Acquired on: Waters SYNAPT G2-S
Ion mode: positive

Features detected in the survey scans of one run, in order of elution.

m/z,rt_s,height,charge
950.262,1448,1.5e3,1
981.257,1448,2.2e3,-
1056.262,1453,1.3e3,-
1171.315,1457,1.1e3,-
799.228,1457,1.3e3,-
1057.271,1457,1.2e3,-
983.246,1458,1.0e3,-
1170.316,1461,1.1e3,-
1130.290,1462,1.6e3,-
538.151,1462,1.5e3,-
836.219,1462,1.0e3,-
1056.263,1463,1.2e3,-
346.172,1463,1.0e3,-
909.237,1464,1.5e3,-
687.176,1471,1.0e3,-
1058.273,1476,1.0e3,1
910.234,1476,9.3e2,-
909.241,1483,1.1e3,-
1128.280,1486,9.2e2,-
873.256,1493,1.3e3,-
